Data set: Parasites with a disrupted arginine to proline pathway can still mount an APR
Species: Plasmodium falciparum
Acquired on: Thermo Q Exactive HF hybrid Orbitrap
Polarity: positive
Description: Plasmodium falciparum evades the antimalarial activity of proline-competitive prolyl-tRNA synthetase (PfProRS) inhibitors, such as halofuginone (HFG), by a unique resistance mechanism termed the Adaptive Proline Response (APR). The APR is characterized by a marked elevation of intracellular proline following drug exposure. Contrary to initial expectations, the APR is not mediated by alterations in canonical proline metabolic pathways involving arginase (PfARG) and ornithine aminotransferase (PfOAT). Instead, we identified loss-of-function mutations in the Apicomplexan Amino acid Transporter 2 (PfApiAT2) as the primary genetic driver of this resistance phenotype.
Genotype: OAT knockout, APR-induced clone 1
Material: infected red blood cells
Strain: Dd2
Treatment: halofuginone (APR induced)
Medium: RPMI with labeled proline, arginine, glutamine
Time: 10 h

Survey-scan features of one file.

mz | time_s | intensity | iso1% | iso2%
216.085 | 578 | 1.3e6 | - | -
118.086 | 579 | 2.1e6 | - | -
147.110 | 579 | 4.1e5 | - | -
125.986 | 580 | 3.1e6 | - | -
115.087 | 580 | 1.2e6 | - | -
84.960 | 580 | 1.2e6 | - | -
229.154 | 580 | 6.0e5 | - | -
90.104 | 580 | 9.5e5 | - | -
144.982 | 580 | 7.9e5 | 6 | -
118.071 | 580 | 3.7e6 | - | -
100.076 | 580 | 2.9e6 | - | -
74.096 | 580 | 2.5e6 | - | -
141.000 | 580 | 7.9e5 | - | -
216.085 | 581 | 1.2e6 | - | -
191.077 | 581 | 6.5e5 | - | -
203.150 | 581 | 4.5e5 | - | -
175.119 | 581 | 1.6e6 | - | -
102.128 | 581 | 9.7e5 | - | -
118.071 | 581 | 3.8e6 | - | -
118.086 | 581 | 2.2e6 | - | -
124.087 | 581 | 7.3e5 | - | -
196.170 | 582 | 3.2e6 | - | -
125.986 | 582 | 3.1e6 | - | -
142.026 | 582 | 4.5e5 | - | -
73.078 | 582 | 7.8e5 | - | -
124.087 | 582 | 7.4e5 | 9 | -
158.027 | 583 | 1.7e6 | - | -
74.096 | 583 | 2.7e6 | - | -
73.084 | 583 | 4.1e5 | - | -
130.086 | 584 | 3.5e6 | - | -
135.098 | 584 | 2.5e6 | - | -
144.982 | 584 | 7.4e5 | - | -
116.071 | 584 | 1.0e6 | - | -
143.997 | 584 | 3.8e5 | - | -
125.986 | 584 | 3.0e6 | - | -
100.076 | 584 | 3.0e6 | - | -
74.096 | 584 | 2.7e6 | - | -
118.086 | 584 | 2.1e6 | - | -
175.119 | 584 | 7.9e5 | - | -
195.088 | 584 | 4.7e5 | - | -
167.013 | 585 | 1.4e6 | - | -
169.095 | 585 | 7.0e5 | - | -
148.116 | 585 | 4.9e5 | - | -
74.096 | 586 | 2.7e6 | - | -
90.104 | 586 | 5.2e5 | - | -
118.086 | 586 | 2.0e6 | - | -
158.027 | 586 | 1.4e6 | - | -
118.071 | 587 | 7.6e5 | - | -
144.982 | 587 | 7.4e5 | - | -
74.096 | 588 | 2.7e6 | - | -
118.086 | 588 | 1.8e6 | - | -
122.071 | 588 | 8.1e5 | - | -
124.087 | 588 | 7.5e5 | - | -
141.000 | 588 | 6.1e5 | - | -
144.048 | 588 | 4.8e5 | - | -
89.107 | 588 | 2.2e6 | - | -
118.071 | 588 | 6.0e5 | - | -
118.065 | 588 | 5.9e5 | - | -
174.160 | 588 | 5.1e5 | - | -
122.071 | 589 | 3.3e6 | - | -
125.986 | 589 | 2.9e6 | - | -
74.096 | 589 | 2.7e6 | - | -
130.086 | 589 | 1.1e6 | - | -
84.960 | 589 | 1.0e6 | - | -
124.087 | 589 | 7.4e5 | - | -
73.078 | 589 | 4.0e5 | - | -
142.026 | 589 | 3.9e5 | - | -
90.104 | 589 | 3.9e5 | - | -
89.107 | 589 | 2.1e6 | - | -
158.027 | 590 | 2.0e6 | - | -
141.000 | 590 | 7.0e5 | - | -
203.150 | 590 | 1.2e6 | - | -
102.128 | 590 | 9.4e5 | - | -
130.086 | 590 | 9.1e5 | - | -
118.065 | 590 | 6.6e5 | - | -
196.170 | 591 | 3.2e6 | - | -
144.982 | 591 | 7.5e5 | - | -
100.076 | 591 | 3.1e6 | - | -
144.048 | 591 | 2.4e6 | 5 | 5
234.181 | 591 | 1.6e6 | 10 | -
203.150 | 591 | 1.3e6 | - | -
187.225 | 591 | 1.3e6 | - | -
167.013 | 591 | 1.2e6 | - | -
84.960 | 591 | 9.7e5 | - | -
172.133 | 591 | 8.0e5 | - | -
124.087 | 591 | 7.4e5 | - | -
130.159 | 591 | 7.2e5 | - | -
142.026 | 591 | 3.8e5 | - | -
158.027 | 592 | 2.0e6 | - | -
100.076 | 592 | 3.0e6 | - | -
177.119 | 592 | 5.3e5 | - | -
118.086 | 592 | 1.5e6 | - | -
84.960 | 592 | 9.9e5 | - | -
74.096 | 593 | 2.7e6 | - | -
72.081 | 593 | 3.6e6 | - | -
72.081 | 594 | 3.3e6 | - | -
74.096 | 594 | 2.4e6 | - | -
84.960 | 594 | 9.8e5 | - | -
141.000 | 594 | 7.7e5 | - | -
122.072 | 594 | 3.7e6 | - | -
